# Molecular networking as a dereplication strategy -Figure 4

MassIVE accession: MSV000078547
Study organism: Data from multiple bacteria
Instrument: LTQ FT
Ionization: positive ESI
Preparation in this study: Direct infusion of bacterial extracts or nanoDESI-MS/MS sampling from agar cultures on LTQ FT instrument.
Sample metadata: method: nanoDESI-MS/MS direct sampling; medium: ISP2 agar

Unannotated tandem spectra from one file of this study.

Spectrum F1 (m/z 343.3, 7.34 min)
162.0 100% / 213.1 16% / 227.0 10% / 228.2 7% / 244.2 14% / 283.0 9% / 284.1 7% / 296.1 7% / 297.1 13% / 312.9 7% / 324.0 58% / 325.1 65% / 326.0 38% / 327.1 11%

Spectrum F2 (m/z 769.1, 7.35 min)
427.0 22% / 515.5 100% / 516.2 63% / 589.2 51% / 597.1 29% / 597.8 34% / 607.2 47% / 648.9 58% / 699.7 53% / 708.9 22% / 723.0 37% / 725.3 35% / 750.2 88% / 751.2 86%

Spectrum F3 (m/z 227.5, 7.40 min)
83.9 11% / 116.0 4% / 158.8 8% / 168.0 5% / 169.0 11% / 175.1 4% / 181.0 8% / 182.0 7% / 186.1 5% / 191.0 7% / 193.0 8% / 209.0 100% / 210.0 95% / 211.0 61%

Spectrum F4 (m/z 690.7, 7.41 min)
347.0 17% / 365.0 27% / 509.1 81% / 510.1 18% / 511.1 6% / 527.0 100% / 528.1 19% / 529.1 5% / 599.1 4% / 629.1 52% / 630.1 12% / 631.1 4% / 671.2 17% / 672.2 8%

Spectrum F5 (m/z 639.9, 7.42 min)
301.0 5% / 347.2 7% / 351.1 43% / 352.3 12% / 365.2 65% / 366.2 26% / 369.2 10% / 379.1 8% / 383.2 35% / 384.2 7% / 459.2 5% / 620.3 8% / 621.3 100% / 622.3 31%

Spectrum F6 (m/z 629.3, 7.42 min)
351.2 14% / 352.2 34% / 353.2 27% / 370.3 11% / 371.2 12% / 373.2 14% / 467.0 17% / 468.1 24% / 527.1 13% / 569.0 11% / 583.0 10% / 609.3 100% / 610.3 70% / 611.2 31%

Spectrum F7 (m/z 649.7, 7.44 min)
307.0 34% / 325.0 20% / 443.2 27% / 469.0 22% / 477.2 23% / 478.2 35% / 507.2 48% / 534.4 19% / 589.2 42% / 603.2 49% / 604.2 20% / 630.3 26% / 631.2 100% / 632.3 46%

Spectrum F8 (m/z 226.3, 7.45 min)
134.9 3% / 158.9 5% / 165.0 5% / 173.1 3% / 178.0 3% / 179.0 5% / 182.0 4% / 191.0 3% / 195.0 4% / 197.0 3% / 207.0 19% / 208.0 19% / 209.0 100% / 210.0 13%

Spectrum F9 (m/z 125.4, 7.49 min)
57.1 3% / 67.0 5% / 69.0 4% / 81.0 17% / 83.0 7% / 83.9 9% / 84.8 91% / 95.1 3% / 97.1 26% / 98.0 7% / 107.0 68% / 107.9 100% / 108.9 5% / 113.0 2%

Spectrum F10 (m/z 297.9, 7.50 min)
104.0 8% / 140.0 18% / 152.0 9% / 168.0 100% / 169.1 22% / 238.0 36% / 250.8 37% / 252.0 7% / 253.0 11% / 254.0 7% / 279.0 67% / 280.0 39% / 281.0 19% / 288.9 9%

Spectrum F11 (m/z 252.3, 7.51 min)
148.9 29% / 165.0 39% / 166.0 83% / 193.0 40% / 194.0 58% / 206.0 22% / 207.0 52% / 208.0 51% / 209.0 24% / 223.0 100% / 224.9 30% / 232.9 46% / 234.0 97% / 235.0 94%

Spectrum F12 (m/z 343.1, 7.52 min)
140.1 3% / 162.0 100% / 162.9 9% / 210.1 2% / 213.0 4% / 226.9 3% / 228.0 3% / 283.0 3% / 296.0 3% / 297.0 4% / 307.0 2% / 324.1 15% / 325.0 31% / 326.1 9%
